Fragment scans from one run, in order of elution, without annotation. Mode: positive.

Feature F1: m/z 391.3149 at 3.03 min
389.1887 (59), 372.7484 (31), 360.9080 (98), 353.2503 (59), 323.1542 (57), 316.8627 (76), 314.3874 (100), 306.8942 (43), 283.1185 (61), 281.1627 (67), 238.9069 (83), 234.8845 (61), 223.0074 (76), 196.9352 (50), 149.0355 (83)

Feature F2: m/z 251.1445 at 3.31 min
246.8978 (8), 235.9626 (41), 234.9669 (70), 222.9539 (26), 216.9774 (62), 216.9526 (43), 207.9824 (56), 198.9544 (100), 198.9290 (29), 196.9352 (46), 177.0883 (59), 174.9467 (36), 174.0370 (51), 169.0267 (44), 157.1779 (32), 150.9915 (51), 136.0805 (40), 134.9544 (38)

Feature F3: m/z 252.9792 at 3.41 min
236.9818 (42), 236.9512 (32), 235.9733 (59), 235.0035 (24), 234.9689 (51), 232.8664 (25), 218.9509 (30), 216.9538 (100), 205.9093 (35), 200.9385 (33), 199.9579 (40), 198.9470 (99), 196.9129 (33), 194.9709 (38), 185.0160 (39), 180.9391 (43), 178.9313 (11), 174.9418 (39), 168.9388 (45), 167.9287 (42), 166.9742 (42), 164.9347 (48), 156.9833 (39), 148.9999 (23), 140.9269 (10), 136.9479 (35), 134.9474 (28), 110.9840 (29)

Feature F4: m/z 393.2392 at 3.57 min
393.2404 (100), 391.2924 (27), 359.9256 (32), 359.3858 (26), 349.8989 (31), 312.8893 (24), 297.8883 (24), 295.9163 (30), 289.9242 (28), 281.9175 (28), 279.2136 (19), 273.8055 (35), 271.2294 (21), 265.0758 (25), 260.9311 (25), 257.0297 (19), 255.0646 (27), 253.1165 (25), 230.8267 (23), 216.1209 (17), 203.1255 (26), 182.0949 (24), 175.0020 (31), 149.0395 (33), 135.1279 (19), 135.0608 (20), 123.0901 (23), 114.9803 (20)

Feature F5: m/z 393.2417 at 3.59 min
393.2408 (100), 377.8847 (19), 368.9078 (15), 359.9218 (12), 338.8917 (14), 335.8536 (18), 332.8692 (21), 330.1077 (10), 323.3260 (11), 321.8068 (18), 320.9183 (12), 307.0895 (13), 304.9134 (29), 300.9157 (13), 299.9290 (19), 297.8883 (23), 296.8963 (20), 287.0505 (22), 277.9413 (14), 276.9168 (13), 261.8837 (9), 259.9258 (21), 203.1198 (13), 185.0235 (15), 178.0618 (21), 167.1044 (18), 149.0349 (44), 112.9955 (17)

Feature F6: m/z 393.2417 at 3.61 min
393.2424 (100), 391.2136 (8), 389.7976 (7), 381.9972 (10), 363.3056 (7), 354.9204 (11), 347.2048 (8), 332.9091 (10), 325.2329 (9), 316.8379 (9), 315.1396 (7), 312.9174 (8), 310.9383 (9), 310.8470 (10), 308.9584 (8), 303.8716 (12), 302.1219 (9), 290.9248 (10), 278.9842 (8), 275.9075 (7), 271.9904 (7), 267.1896 (8), 263.0026 (6), 253.9056 (9), 252.1326 (10), 244.8971 (10), 149.0348 (8), 148.9950 (8)

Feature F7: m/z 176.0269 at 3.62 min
173.0040 (29), 158.9806 (48), 156.9958 (32), 156.9756 (28), 153.9531 (35), 152.8486 (35), 148.9537 (22), 138.9619 (100), 134.9494 (42), 133.0260 (43), 124.9899 (60), 122.9599 (45), 120.9555 (30), 116.9394 (56), 106.0720 (35), 100.9570 (31), 99.9655 (44), 98.9709 (10), 94.9086 (17)

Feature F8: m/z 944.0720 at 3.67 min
944.0721 (100), 828.8168 (25), 735.2952 (28), 732.1950 (29), 709.9928 (26), 275.0717 (31)

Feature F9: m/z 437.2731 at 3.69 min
437.2684 (100), 435.3066 (13), 433.7838 (18), 423.2320 (6), 410.8471 (15), 394.0810 (14), 377.2658 (10), 371.2551 (11), 368.9078 (13), 368.4186 (12), 350.9012 (12), 342.8459 (15), 331.9438 (14), 317.9301 (10), 308.9164 (12), 307.3407 (10), 305.1289 (12), 302.1046 (7), 299.1746 (11), 299.1092 (11), 297.0850 (7), 287.0978 (14), 281.1327 (9), 272.9137 (13), 266.0684 (11), 259.0601 (16), 188.0819 (9), 182.0923 (6)

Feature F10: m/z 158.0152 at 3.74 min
156.0918 (25), 144.0894 (23), 143.0782 (23), 138.9491 (19), 134.9618 (25), 133.9873 (28), 116.9867 (40), 116.9415 (22), 115.9728 (44), 106.9997 (100), 106.9718 (67), 101.9574 (17)

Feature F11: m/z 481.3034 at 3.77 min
481.3035 (100), 479.2862 (11), 466.9368 (12), 431.3786 (13), 412.4827 (12), 411.9694 (15), 411.2022 (21), 393.0425 (16), 391.2057 (20), 385.8817 (9), 382.8730 (10), 375.0346 (15), 361.1199 (17), 356.3810 (26), 353.9240 (12), 346.9119 (7), 344.8352 (13), 336.8319 (10), 326.8646 (15), 292.9654 (15), 277.0262 (9), 276.9500 (15), 276.1919 (12), 276.0563 (20), 224.1711 (14), 222.9866 (17), 155.1234 (19), 112.9977 (14)

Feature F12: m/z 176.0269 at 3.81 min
158.0675 (12), 156.9725 (81), 155.9103 (44), 142.9973 (44), 140.9765 (40), 140.1647 (15), 139.9645 (39), 138.9621 (100), 123.9507 (28), 122.9555 (39), 120.9684 (62), 120.9518 (47), 118.9497 (47), 116.9372 (49), 112.9955 (39), 107.9705 (39), 107.0089 (58), 100.9990 (43), 88.9589 (47)

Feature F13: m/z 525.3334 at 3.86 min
525.3279 (100), 523.2578 (5), 521.4200 (7), 513.9250 (4), 492.8389 (8), 463.3352 (4), 451.8183 (6), 442.9855 (8), 430.8083 (4), 427.1146 (8), 424.8839 (9), 421.1381 (5), 420.8686 (4), 418.7805 (9), 413.3097 (6), 410.9802 (9), 396.8121 (12), 388.4235 (9), 386.9146 (6), 361.9411 (12), 358.8879 (4), 355.6749 (5), 337.2339 (6), 310.1772 (5), 228.1642 (9), 205.1503 (7), 193.1437 (7), 189.0276 (9)

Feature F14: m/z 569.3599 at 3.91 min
569.3611 (100), 567.0835 (18), 553.0793 (27), 552.1762 (32), 543.7151 (27), 532.9641 (20), 500.5531 (29), 493.5374 (28), 493.2411 (41), 492.8301 (23), 470.8935 (22), 466.7605 (48), 459.0905 (29), 452.7707 (22), 439.0480 (26), 434.8831 (32), 420.7992 (30), 395.0220 (26), 389.0592 (27), 338.8918 (22), 330.8857 (42), 313.1957 (38), 296.9444 (20), 279.9691 (22), 274.0658 (37), 167.0941 (26), 133.0971 (48), 133.0076 (38)

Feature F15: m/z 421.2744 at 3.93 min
421.2751 (100), 419.3305 (23), 419.2526 (28), 405.8476 (16), 389.2163 (20), 382.9470 (16), 373.2597 (16), 371.8805 (21), 360.9005 (23), 355.2171 (26), 338.0056 (15), 310.1211 (18), 304.8856 (30), 302.8766 (8), 299.0334 (17), 262.8284 (26), 220.9523 (15), 195.0766 (22), 153.0850 (21), 140.0634 (22)

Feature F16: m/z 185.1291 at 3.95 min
162.9215 (42), 156.9839 (47), 156.0992 (33), 150.9866 (34), 149.9806 (38), 142.9520 (40), 139.9645 (49), 133.9911 (18), 132.9594 (43), 126.9805 (43), 125.9486 (43), 116.9588 (31), 115.9728 (47), 106.9698 (49), 104.9691 (52), 103.9812 (40), 101.9554 (47), 98.9690 (100), 97.9742 (63), 97.9663 (42), 97.9634 (48)

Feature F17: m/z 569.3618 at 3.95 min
569.3656 (100), 567.4153 (6), 567.0977 (11), 565.9702 (3), 543.9426 (5), 538.8990 (9), 536.2269 (11), 532.8584 (6), 526.3083 (8), 496.0522 (11), 473.8438 (7), 472.0258 (9), 470.3451 (6), 455.1031 (6), 436.3371 (12), 424.7649 (10), 420.4971 (7), 396.8081 (9), 388.2744 (8), 381.3867 (7), 374.9768 (6), 367.1323 (5), 365.8863 (11), 356.9298 (4), 356.1180 (8), 312.0941 (3), 296.9032 (9), 200.9668 (10)

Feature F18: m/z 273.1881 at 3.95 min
256.1899 (20), 255.8631 (32), 254.8913 (20), 252.1105 (25), 248.9538 (22), 244.9501 (29), 229.9295 (22), 228.9316 (21), 222.1403 (23), 216.9631 (46), 212.9432 (21), 208.1231 (27), 203.9291 (36), 200.1550 (27), 200.1268 (21), 198.1392 (30), 196.0759 (23), 194.9293 (29), 186.9318 (23), 185.1349 (100), 184.1227 (51), 168.1016 (21), 165.1214 (23), 159.1153 (25), 153.0825 (33), 136.0225 (28), 125.0033 (19), 79.0765 (22)

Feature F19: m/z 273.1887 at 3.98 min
271.1962 (49), 252.9836 (22), 241.8819 (38), 239.9572 (43), 234.9730 (90), 229.1876 (24), 216.9550 (33), 214.1415 (48), 212.1713 (30), 211.1548 (29), 208.9682 (33), 198.9486 (100), 198.1421 (34), 195.1183 (31), 185.1355 (36), 184.1272 (45), 183.9503 (40), 170.1102 (38), 161.1428 (40), 137.0015 (31), 130.0288 (56), 119.0648 (16)

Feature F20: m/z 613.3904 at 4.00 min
613.3904 (100), 611.2927 (9), 553.8519 (8), 538.3308 (11), 522.8846 (4), 509.7642 (6), 508.0893 (7), 507.8516 (12), 501.9078 (12), 500.7892 (9), 492.8611 (9), 490.8966 (9), 467.3326 (10), 452.0806 (8), 445.8262 (11), 440.9185 (10), 428.9677 (8), 421.8451 (6), 420.0360 (9), 410.7866 (6), 390.0099 (8), 318.8678 (11), 298.8820 (11), 243.1870 (15), 237.1658 (12), 216.1063 (8), 136.0898 (12), 88.0432 (9)

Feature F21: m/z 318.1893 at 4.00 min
316.2145 (27), 316.1864 (33), 301.9352 (36), 264.9235 (27), 262.9510 (42), 252.2970 (42), 248.9255 (29), 243.8983 (33), 231.0022 (38), 230.1348 (21), 217.0964 (29), 212.8531 (26), 208.9192 (34), 207.8877 (40), 206.1507 (56), 205.1486 (100), 201.1333 (38), 194.9209 (26), 185.1508 (29), 180.9954 (25), 179.1364 (26), 178.1346 (53), 164.0718 (31), 160.1136 (26), 157.1105 (25), 140.1482 (26), 131.0476 (34), 123.0703 (17)

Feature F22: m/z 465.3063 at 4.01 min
465.3059 (100), 446.8943 (16), 428.8812 (19), 425.2820 (13), 425.1999 (14), 368.8734 (18), 364.9921 (18), 352.8951 (15), 338.2911 (18), 337.2741 (15), 336.2514 (22), 318.8982 (24), 310.2788 (22), 302.1012 (18), 295.2661 (15), 250.1958 (15), 240.0867 (20), 227.1582 (22), 223.1323 (15), 217.1668 (21), 214.1794 (15), 207.0162 (21), 205.1474 (12), 186.9508 (18), 131.0932 (17), 123.0835 (20), 119.0561 (18), 87.8715 (19)

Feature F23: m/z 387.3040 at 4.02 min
364.8324 (16), 345.9153 (15), 328.9118 (17), 325.0571 (8), 316.1475 (15), 311.8972 (19), 309.9388 (12), 306.0823 (17), 302.0666 (14), 290.9079 (24), 284.9132 (6), 281.2495 (15), 277.1952 (11), 277.1454 (7), 277.1156 (21), 268.9560 (14), 264.9689 (16), 264.8879 (16), 262.0062 (14), 261.8998 (23), 256.9213 (11), 206.1350 (5), 206.0093 (16), 205.1457 (100), 189.9674 (13), 179.1380 (29), 178.1305 (32), 149.0291 (12)

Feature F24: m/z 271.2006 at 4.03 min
271.1967 (61), 253.1324 (30), 241.1488 (22), 227.1822 (40), 227.1402 (30), 226.1812 (32), 212.1597 (35), 212.1249 (19), 210.9495 (33), 200.1240 (29), 198.9487 (62), 198.1466 (32), 186.1380 (44), 185.1355 (100), 184.1231 (58), 176.8977 (24), 169.0319 (28), 167.9133 (40), 161.0064 (31), 159.1203 (21), 149.9489 (30), 136.9316 (31), 133.9942 (29), 128.0684 (30), 125.0078 (30), 121.1020 (23), 98.9690 (26), 58.0783 (24)

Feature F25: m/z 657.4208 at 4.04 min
657.4227 (100), 650.0370 (7), 648.5560 (7), 639.4740 (11), 618.6819 (11), 615.2162 (10), 559.8076 (8), 536.7756 (9), 534.8452 (10), 532.5965 (7), 521.3428 (7), 519.8305 (8), 517.3239 (11), 512.1623 (8), 504.9088 (7), 502.8447 (8), 486.4351 (11), 467.0702 (11), 460.8066 (7), 455.7913 (7), 454.8951 (7), 426.4403 (10), 414.3119 (9), 392.8853 (6), 367.8306 (8), 357.0427 (8), 328.2408 (8), 133.1063 (12)

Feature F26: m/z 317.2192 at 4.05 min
317.2207 (30), 299.2079 (33), 298.2011 (23), 276.9268 (44), 274.2141 (27), 273.1505 (20), 269.9460 (48), 269.9166 (37), 260.9247 (30), 260.1505 (35), 255.9396 (26), 251.9336 (46), 242.9201 (31), 233.1125 (34), 229.9627 (29), 205.1507 (100), 199.9917 (32), 191.2370 (19), 185.1373 (31), 184.1268 (34), 183.8207 (36), 178.1627 (34), 158.9220 (33), 148.9221 (42), 145.1091 (43), 105.0801 (26)

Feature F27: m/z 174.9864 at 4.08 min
174.9853 (100), 160.1338 (30), 159.0726 (24), 158.9747 (34), 157.9803 (41), 156.9726 (64), 141.9661 (39), 138.9717 (29), 136.9526 (18), 121.0932 (29), 120.9618 (41), 120.0725 (36), 116.9829 (36), 100.9630 (29), 98.9809 (28), 97.9873 (37), 87.9405 (31)

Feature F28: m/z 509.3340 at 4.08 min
509.3351 (100), 507.3717 (19), 507.3175 (34), 488.8877 (23), 465.4885 (26), 463.2924 (19), 450.7020 (30), 444.1090 (26), 441.1066 (20), 431.9121 (27), 414.8388 (25), 404.8297 (22), 396.8359 (22), 381.6744 (24), 376.9180 (22), 369.4088 (32), 359.9068 (25), 352.9100 (30), 334.0396 (30), 333.8977 (16), 330.0789 (20), 327.9199 (20), 325.2151 (24), 316.9336 (26), 284.2148 (20), 280.9659 (22), 277.1852 (30), 270.9443 (30)

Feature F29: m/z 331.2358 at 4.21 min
331.2359 (100), 329.2296 (21), 315.2139 (17), 293.1937 (24), 286.2115 (21), 264.9203 (19), 255.1791 (21), 250.8889 (22), 248.9161 (17), 235.9015 (29), 226.9812 (24), 226.9482 (22), 226.1154 (25), 218.1417 (17), 215.9044 (25), 211.8872 (29), 185.2158 (31), 183.1494 (19), 181.0088 (17), 179.0166 (25), 169.0294 (22), 164.9322 (20), 148.1047 (17), 141.9709 (26), 133.1109 (21), 115.9814 (19), 105.0434 (24), 98.0681 (24)

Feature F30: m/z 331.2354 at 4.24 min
331.2365 (100), 329.2169 (10), 314.8924 (9), 293.0812 (11), 292.9143 (10), 292.0021 (11), 287.8571 (11), 285.9052 (13), 284.9098 (11), 275.9241 (14), 269.9460 (9), 258.9287 (16), 256.1370 (12), 255.1759 (11), 251.9462 (11), 247.0918 (11), 243.1063 (9), 238.8855 (14), 231.9379 (15), 219.0452 (11), 214.1124 (13), 207.8992 (12), 188.0874 (10), 158.9421 (13), 140.1506 (11), 136.9317 (10), 134.9475 (9), 60.9122 (10)

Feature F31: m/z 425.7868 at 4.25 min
424.2564 (53), 423.3427 (47), 423.2796 (47), 423.1953 (72), 402.8218 (54), 397.2246 (85), 396.4038 (60), 392.8965 (59), 389.6562 (47), 388.9886 (54), 383.9175 (66), 373.9253 (51), 368.8735 (49), 360.8136 (56), 356.9223 (56), 354.4036 (59), 354.0739 (56), 331.1139 (75), 301.0055 (63), 287.0573 (68), 275.1576 (76), 272.1317 (63), 271.2688 (60), 238.1200 (56), 221.1506 (62), 144.0835 (50), 131.1000 (53), 124.0948 (100)

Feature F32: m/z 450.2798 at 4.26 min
450.2845 (100), 448.2377 (23), 443.8825 (17), 415.1997 (19), 414.8996 (17), 404.8858 (23), 400.8946 (22), 368.9232 (22), 367.9909 (23), 364.2054 (16), 355.9153 (20), 345.1754 (16), 341.0681 (22), 338.9247 (17), 338.3094 (18), 337.1974 (20), 313.0267 (19), 298.8992 (16), 289.0573 (19), 280.9125 (17), 279.0873 (23), 264.9203 (19), 166.0999 (45), 150.0440 (20), 140.1600 (19), 133.0948 (19), 116.0843 (19), 102.0700 (23)

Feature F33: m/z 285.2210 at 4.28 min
262.0352 (34), 255.1155 (35), 244.9510 (59), 242.0987 (36), 240.9572 (47), 240.1939 (45), 226.9391 (34), 213.9523 (40), 212.1220 (36), 207.9193 (39), 204.9451 (35), 200.9414 (37), 198.9394 (54), 198.1403 (59), 197.0666 (34), 186.1383 (35), 185.1779 (40), 185.1326 (100), 184.1204 (34), 177.0645 (34), 175.0521 (34), 163.0333 (44), 161.1429 (36), 148.9076 (47), 140.1530 (34), 134.1163 (42), 98.0031 (41), 89.9529 (39)

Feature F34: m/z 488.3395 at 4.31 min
488.3408 (100), 473.2765 (33), 448.8615 (23), 430.2260 (44), 428.8977 (31), 426.9008 (24), 417.0674 (36), 414.2957 (23), 412.8587 (33), 410.8713 (30), 399.9546 (38), 374.8593 (29), 355.8627 (25), 352.8951 (22), 350.9050 (32), 344.8390 (24), 338.9357 (29), 335.8938 (26), 332.8946 (28), 304.1145 (32), 296.8449 (33), 278.9809 (32), 277.0858 (24), 270.9050 (27), 269.9329 (33), 240.1361 (39), 228.1192 (33), 180.1048 (36)

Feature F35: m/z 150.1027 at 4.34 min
133.0880 (32), 120.9509 (33), 116.9381 (36), 108.0657 (34), 107.0816 (75), 106.0720 (100)

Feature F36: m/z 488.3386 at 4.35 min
488.3419 (100), 449.8573 (16), 413.3050 (19), 411.8806 (16), 410.8838 (19), 410.8630 (18), 391.0523 (20), 377.1808 (26), 374.8535 (19), 370.8870 (21), 362.8733 (22), 355.8514 (22), 353.8829 (19), 344.9536 (18), 337.2193 (21), 332.8874 (20), 308.9165 (20), 264.9106 (19), 263.9525 (23), 246.1478 (21), 233.0852 (20), 213.1407 (19), 193.0746 (29), 187.1033 (18), 158.9797 (20), 154.1186 (22), 133.0994 (19), 110.0779 (24)

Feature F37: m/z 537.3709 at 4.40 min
537.3666 (100), 535.3383 (29), 530.8662 (33), 522.2703 (22), 518.1709 (25), 497.8803 (23), 483.9834 (20), 482.9863 (32), 463.0482 (46), 454.8315 (20), 432.0280 (25), 427.8678 (35), 419.8728 (35), 416.9089 (23), 416.7098 (27), 408.7961 (17), 380.9787 (25), 376.3811 (35), 359.0840 (15), 354.8983 (17), 353.4075 (33), 346.0413 (40), 344.8648 (27), 323.2188 (28), 319.9314 (39), 298.8958 (20), 207.0534 (14), 171.0174 (30)

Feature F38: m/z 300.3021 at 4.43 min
298.1942 (26), 282.2151 (28), 277.9479 (19), 275.2236 (50), 264.7660 (56), 263.7488 (27), 260.9440 (47), 258.9448 (37), 255.1791 (35), 252.9266 (30), 244.1533 (40), 243.9356 (45), 239.9696 (47), 218.9632 (31), 217.9712 (55), 217.0260 (32), 211.1577 (30), 209.1840 (43), 208.0886 (38), 169.0061 (23), 148.9926 (21), 147.9667 (34), 141.1603 (81), 141.0215 (30), 140.1540 (100), 110.9421 (31)

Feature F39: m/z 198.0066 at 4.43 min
180.9606 (18), 176.9931 (17), 176.9242 (4), 174.9881 (66), 170.0972 (6), 168.9776 (9), 168.0861 (29), 160.7994 (17), 158.9848 (38), 156.9752 (60), 154.0840 (19), 141.9733 (22), 140.9695 (100), 138.9680 (53), 138.9629 (58), 128.8490 (9), 127.0007 (9), 126.9604 (17), 125.0100 (20), 122.9599 (7), 120.9618 (18), 120.9465 (26), 116.9889 (18), 116.9383 (24), 96.9498 (26), 95.9587 (5), 95.0891 (20)

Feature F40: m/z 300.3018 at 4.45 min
300.3015 (11), 275.2221 (9), 269.9362 (9), 264.2610 (12), 263.7520 (47), 259.9354 (11), 258.9576 (9), 257.1670 (11), 243.9325 (11), 239.1316 (10), 237.9665 (9), 236.1920 (15), 235.1823 (23), 225.9179 (12), 225.8641 (9), 191.9506 (14), 171.1368 (11), 166.1024 (9), 149.1409 (9), 141.1575 (21), 140.1546 (100), 139.9221 (10), 134.9960 (11), 111.0511 (9)

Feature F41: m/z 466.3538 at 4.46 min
464.3343 (53), 463.3474 (62), 463.3190 (44), 413.3160 (48), 412.3178 (36), 399.3777 (33), 380.4001 (35), 350.8975 (33), 337.3124 (56), 337.2794 (100), 319.2603 (54), 309.2910 (34), 238.1692 (32), 228.2304 (30), 227.1590 (35), 213.1764 (47), 211.1648 (31), 211.0247 (31), 210.1606 (34), 209.1488 (65), 199.1734 (46), 198.1242 (31), 195.1350 (36), 184.1042 (45), 176.1493 (29), 175.1785 (30), 161.1454 (31), 145.1115 (80)

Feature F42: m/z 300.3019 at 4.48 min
277.1720 (17), 275.2038 (17), 269.9297 (20), 263.7603 (49), 263.1964 (21), 258.1958 (19), 257.2692 (17), 252.1580 (15), 240.1608 (20), 235.1905 (52), 223.1204 (18), 223.0996 (21), 210.1726 (17), 209.1696 (20), 209.0890 (19), 184.9017 (27), 176.9983 (25), 172.9359 (17), 171.1372 (28), 153.0998 (16), 142.1369 (21), 141.1561 (29), 140.1526 (100), 132.1116 (17), 123.1388 (22), 121.1129 (18), 119.0452 (20), 92.9469 (25)

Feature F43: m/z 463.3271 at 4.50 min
413.3483 (23), 412.3220 (95), 388.3882 (20), 387.2319 (19), 359.2350 (28), 337.2791 (100), 327.9920 (20), 319.3193 (19), 305.8665 (19), 304.2174 (21), 299.2366 (25), 288.1274 (24), 242.9977 (21), 229.1762 (24), 227.1954 (25), 217.1199 (23), 209.1507 (31), 199.1745 (19), 194.1325 (23), 187.1632 (20), 187.1278 (19), 177.8547 (29), 159.1329 (20), 157.1117 (22), 147.0963 (27), 143.0377 (18), 119.0974 (19), 109.1069 (22)

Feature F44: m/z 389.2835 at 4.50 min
389.2836 (100), 387.3102 (17), 387.1849 (18), 370.8679 (17), 369.2827 (26), 364.2586 (34), 364.1370 (20), 360.4167 (19), 351.9012 (19), 347.4126 (19), 346.9268 (23), 336.9343 (28), 330.7011 (20), 322.9254 (26), 316.9160 (19), 296.3651 (22), 292.9007 (20), 284.1041 (20), 272.9893 (21), 264.9236 (30), 253.9501 (20), 230.9689 (27), 230.1590 (20), 220.9582 (17), 204.1537 (25), 184.0907 (18), 167.0890 (24), 111.0805 (20)

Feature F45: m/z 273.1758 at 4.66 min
254.2261 (34), 252.9836 (26), 234.9779 (55), 224.1622 (31), 220.1011 (38), 215.1359 (36), 213.0681 (28), 206.1322 (30), 204.1651 (25), 198.9455 (100), 188.1175 (28), 185.1292 (34), 184.9694 (28), 177.1626 (33), 175.9724 (30), 175.1574 (28), 173.1402 (33), 169.1122 (27), 168.0268 (28), 158.9396 (28), 152.9693 (35), 149.1068 (34), 143.9748 (28), 143.1020 (34), 133.1109 (31), 124.0150 (27), 117.0772 (28), 110.1050 (27)

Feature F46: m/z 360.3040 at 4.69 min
360.3062 (46), 334.9278 (30), 323.0184 (32), 321.1930 (29), 313.2169 (33), 305.0664 (37), 300.2325 (34), 283.2157 (59), 270.9214 (33), 242.9884 (40), 239.9634 (35), 237.1229 (29), 232.0986 (29), 231.9076 (36), 230.9447 (40), 220.8902 (27), 217.0700 (28), 201.0741 (36), 197.0415 (30), 173.1821 (30), 164.1611 (37), 163.1649 (33), 154.9872 (30), 151.1138 (35), 144.1110 (100), 111.0532 (36), 107.0973 (28), 105.0801 (38)

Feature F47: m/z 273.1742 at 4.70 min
271.2033 (79), 271.1770 (93), 260.1954 (70), 252.9868 (91), 252.2971 (73), 238.9655 (100), 225.1527 (100), 217.2049 (96), 216.9574 (93), 216.9088 (64), 205.1532 (73), 201.1559 (80), 200.1691 (89), 198.9466 (80), 193.8359 (62), 188.1639 (80), 187.9319 (95), 186.9400 (64), 181.0934 (71), 179.0779 (64), 177.9450 (82), 174.0081 (66), 169.0760 (77), 162.9469 (70), 144.0059 (79), 140.1506 (84), 130.0856 (86), 107.0913 (62)

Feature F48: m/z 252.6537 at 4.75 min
249.1203 (28), 237.9481 (45), 236.9605 (44), 234.9687 (58), 233.0244 (32), 222.0632 (31), 216.9498 (100), 215.1301 (27), 212.0843 (27), 205.0278 (35), 200.9471 (36), 198.9488 (31), 194.9210 (43), 194.8848 (36), 190.9674 (33), 184.9857 (39), 183.0093 (37), 176.1097 (40), 175.1601 (33), 164.0540 (42), 163.0943 (27), 151.0453 (40), 149.0364 (30), 130.8745 (46), 130.0129 (30), 117.0793 (32), 108.0988 (53), 107.0789 (36)

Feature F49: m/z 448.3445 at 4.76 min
448.3417 (57), 440.8349 (93), 372.8753 (92), 370.2816 (82), 369.9830 (61), 359.3746 (100), 359.1859 (61), 352.9176 (56), 346.8934 (59), 346.0302 (64), 339.9222 (77), 337.1572 (79), 336.1638 (75), 328.1362 (61), 319.2585 (62), 316.2148 (69), 313.1535 (70), 292.1994 (87), 265.1537 (66), 242.2102 (57), 218.0535 (85), 214.9287 (57), 213.1873 (64), 207.0362 (62), 205.1446 (80), 155.0813 (64), 144.0847 (79), 140.1530 (93)

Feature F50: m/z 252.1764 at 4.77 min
244.1533 (45), 234.9732 (100), 216.9627 (52), 199.1566 (47), 198.9471 (83), 198.1550 (59), 197.1253 (42), 195.9171 (44), 191.1572 (51), 177.1069 (42), 165.0651 (49), 164.9398 (48), 160.0532 (56), 159.1379 (62), 157.0856 (48), 142.1465 (43), 141.1208 (48), 139.1275 (42), 137.1460 (48), 137.1087 (46), 129.0773 (45), 128.9982 (50), 125.0033 (43), 124.0216 (54), 107.0948 (48), 95.0930 (44), 93.9590 (58), 64.9251 (49)

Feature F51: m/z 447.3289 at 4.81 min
447.3291 (100), 433.8669 (4), 420.3584 (4), 403.7052 (4), 387.2672 (3), 369.4051 (4), 369.0953 (3), 361.2221 (5), 357.9008 (4), 350.8789 (4), 339.2767 (3), 335.1974 (4), 332.9274 (4), 331.2371 (3), 323.9850 (3), 295.0678 (4), 280.9159 (4), 277.1356 (4), 274.0856 (3), 273.8649 (4), 240.9079 (5), 227.1654 (6), 226.9303 (3), 223.1174 (4), 211.1693 (3), 205.0335 (4), 185.1454 (4), 168.9802 (4)

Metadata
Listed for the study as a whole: Acropora, Porites
Instrument: maXis
This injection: material: coral or algae tissue disc; extract: 70% methanol; method: maXis qTOF positive mode; transect sample: C; setting: Starbuck island
Title: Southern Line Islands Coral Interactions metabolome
